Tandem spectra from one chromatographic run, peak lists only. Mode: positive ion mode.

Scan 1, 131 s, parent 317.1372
strong (>30%): 151.074 189.090
medium (5-30%): 134.047 173.130 190.092 261.110
weak (<5%): 70.066 102.091 120.083 152.077 159.112 207.100 262.115 315.132

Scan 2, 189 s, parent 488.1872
strong (>30%): 367.168 368.171
medium (5-30%): 401.154 488.189
weak (<5%): 347.144 360.132 361.134 369.177 402.159

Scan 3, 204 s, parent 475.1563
strong (>30%): 413.155
medium (5-30%): 116.072 120.080 187.145 202.069 203.079 215.140 218.089 251.093 263.140 270.110 387.139 414.157 415.156
weak (<5%): 86.098 110.072 129.105 136.076 164.072 188.148 189.088 204.076 205.073 243.106 253.077 327.085 355.163 380.166

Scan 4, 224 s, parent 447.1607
strong (>30%): 367.168 368.176
medium (5-30%): 124.079 133.086 167.109 171.099 183.123 198.122 225.126 251.146 271.105 273.185 278.106 315.145 347.138 348.142 357.116 369.182 399.164 400.173 447.155

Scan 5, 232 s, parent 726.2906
strong (>30%): 69.034 113.061 156.014 318.067 390.187 408.197 552.239 570.249 571.252
medium (5-30%): 108.043 234.174 235.181 241.102 260.149 261.160 278.164 279.169 302.070 319.071 391.189 391.217 409.203 450.203 480.176 553.241 554.237 572.249 655.357

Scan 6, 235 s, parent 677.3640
strong (>30%): 677.363
medium (5-30%): 89.062 133.087 136.079 170.069 180.104 213.087 217.110 261.164 414.185 525.289 602.220 674.352 674.863
weak (<5%): 261.135 392.205

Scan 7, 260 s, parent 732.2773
strong (>30%): 732.276
medium (5-30%): 612.235
weak (<5%): 456.197 498.138 516.147 544.192 576.240 577.239 602.214 604.227 609.229 609.726 613.239 614.239 669.248 669.747 670.247 670.749 729.268 729.767 730.270 730.771

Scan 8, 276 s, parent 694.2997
strong (>30%): 113.060 302.071 392.200 538.258
medium (5-30%): 69.035 120.080 156.014 200.146 202.160 241.100 245.164 263.176 301.155 303.077 393.205 394.205 434.207 539.259 540.264
weak (<5%): 131.086 146.097 219.187 220.171 254.101 435.213 436.187 442.113 502.230

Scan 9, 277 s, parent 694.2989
strong (>30%): 113.061 302.071 392.201 538.255
medium (5-30%): 69.035 114.063 156.012 202.161 219.187 238.112 241.103 245.162 263.176 283.116 301.156 343.172 393.205 394.201 434.217 539.260
weak (<5%): 98.009 129.056 158.008 242.108 357.156 369.197 410.191 540.255

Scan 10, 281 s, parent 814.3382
strong (>30%): 814.338
medium (5-30%): 628.257 756.296 757.300
weak (<5%): 209.073 442.157 629.258 630.257 641.287 642.289 758.298 759.298 784.328

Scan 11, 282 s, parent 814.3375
strong (>30%): 814.338
medium (5-30%): 628.256 756.297 757.298
weak (<5%): 442.155 443.159 584.267 629.258 630.257 641.288 642.287 758.299 759.302

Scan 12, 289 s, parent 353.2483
strong (>30%): 143.087 145.102 157.102 169.102 171.118 183.118 185.133 197.133 199.150 209.134 210.140 225.165 227.144 235.148 243.138 245.154 253.160 271.170 285.185 297.185 307.242 317.227 335.238 353.247
medium (5-30%): 159.118 170.109 196.127 211.148

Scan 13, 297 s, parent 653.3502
strong (>30%): 363.090 365.105 653.349
medium (5-30%): 364.094 366.108
weak (<5%): 245.066 321.049 367.109

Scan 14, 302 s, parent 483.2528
strong (>30%): 162.114
medium (5-30%): 163.116 424.179
weak (<5%): 103.038 322.147 340.159 425.183

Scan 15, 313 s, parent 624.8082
strong (>30%): 622.028
medium (5-30%): 540.005 623.031
weak (<5%): 393.970 475.993 477.990 558.017

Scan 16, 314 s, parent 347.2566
strong (>30%): 284.200 285.198 345.234 347.255
medium (5-30%): 146.059 147.057 161.069 162.059 172.039 184.077 185.073 186.080 187.089 188.034 198.090 199.089 200.095 201.067 201.103 205.060 206.070 207.077 216.066 219.077 286.199 300.201
weak (<5%): 175.090 310.183

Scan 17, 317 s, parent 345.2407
strong (>30%): 345.241
medium (5-30%): 146.061 184.077 219.077 284.204 285.199 286.200
weak (<5%): 91.055 147.056 158.063 159.116 161.072 161.133 162.054 170.060 172.041 185.077 201.069 201.101 206.067 216.068 240.231 273.149 282.188 327.205

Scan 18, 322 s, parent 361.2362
strong (>30%): 361.235
medium (5-30%): 139.037 343.223
weak (<5%): 119.085 128.065 145.102 245.184 359.225

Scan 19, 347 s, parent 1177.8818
strong (>30%): 357.280
medium (5-30%): 358.283 375.290
weak (<5%): 339.269 359.286 376.294 785.591

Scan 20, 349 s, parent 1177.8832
strong (>30%): 357.280
medium (5-30%): 358.283 375.290
weak (<5%): 339.270 359.286 376.293 785.592

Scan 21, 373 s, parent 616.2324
strong (>30%): 540.005 616.234
medium (5-30%): 140.075 162.113 331.960 351.960 393.963 395.964 455.987 464.678 465.172 473.681 475.991 477.998 486.175 486.674 497.268 529.692 538.211 539.218 551.200 551.706 552.202 558.027

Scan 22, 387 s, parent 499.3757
strong (>30%): 184.075 499.375
medium (5-30%): 104.107 185.078 313.273 496.338 497.357
weak (<5%): 71.072 125.001 166.062 186.079 205.125 367.229 389.173 415.324 416.322 419.121 469.372 478.329 479.331

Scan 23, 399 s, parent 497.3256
strong (>30%): 497.325
medium (5-30%): 109.067 495.311 495.356
weak (<5%): 149.135

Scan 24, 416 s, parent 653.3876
strong (>30%): 653.387
weak (<5%): 353.270 595.389 651.435

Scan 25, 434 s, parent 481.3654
strong (>30%): 481.364
medium (5-30%): 121.102 135.117 161.133 163.150 165.094 203.181 217.196 221.197 231.209 237.084 423.363 479.347

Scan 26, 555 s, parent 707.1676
strong (>30%): 707.167
weak (<5%): 184.888 223.067 268.005 300.080 342.024 343.028 355.068 356.069 357.069 358.065 429.093 446.714

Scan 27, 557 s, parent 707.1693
strong (>30%): 707.169
medium (5-30%): 184.892 284.815
weak (<5%): 73.048 223.062 269.000 355.068 357.068 705.517

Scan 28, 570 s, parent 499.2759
strong (>30%): 499.277
medium (5-30%): 184.889 284.815
weak (<5%): 346.793

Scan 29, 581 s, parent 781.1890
strong (>30%): 781.186
weak (<5%): 73.050 80.949 216.922 225.047 284.813 299.085 341.021 342.018 342.769 343.010 355.069 357.073 430.092 446.714 447.115 779.246

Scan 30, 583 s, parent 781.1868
strong (>30%): 781.185
medium (5-30%): 357.068
weak (<5%): 200.953 223.066 226.955 282.051 283.051 284.815 299.066 300.065 342.769 355.070 356.068 373.095 416.702 446.712

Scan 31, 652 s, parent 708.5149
strong (>30%): 495.270 551.331 607.391 663.454 706.149 706.485 706.815
medium (5-30%): 158.965 200.954 226.952 280.892 400.995 439.200 496.268 552.335 608.398 609.397 664.452 665.464

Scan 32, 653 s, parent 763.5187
strong (>30%): 101.072
medium (5-30%): 102.075 216.922 226.953 743.248
weak (<5%): 206.889 352.906 743.492

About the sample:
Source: Homo sapiens
Acquired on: maXis
Preparation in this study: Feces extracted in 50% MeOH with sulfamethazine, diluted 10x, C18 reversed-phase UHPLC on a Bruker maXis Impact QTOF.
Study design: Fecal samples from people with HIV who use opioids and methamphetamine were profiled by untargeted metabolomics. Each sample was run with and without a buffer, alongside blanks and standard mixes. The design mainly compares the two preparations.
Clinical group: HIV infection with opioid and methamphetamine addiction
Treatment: no buffer
Material: feces
Extract: 50% methanol
Method: C18 RP-UHPLC, Bruker maXis Impact
Project: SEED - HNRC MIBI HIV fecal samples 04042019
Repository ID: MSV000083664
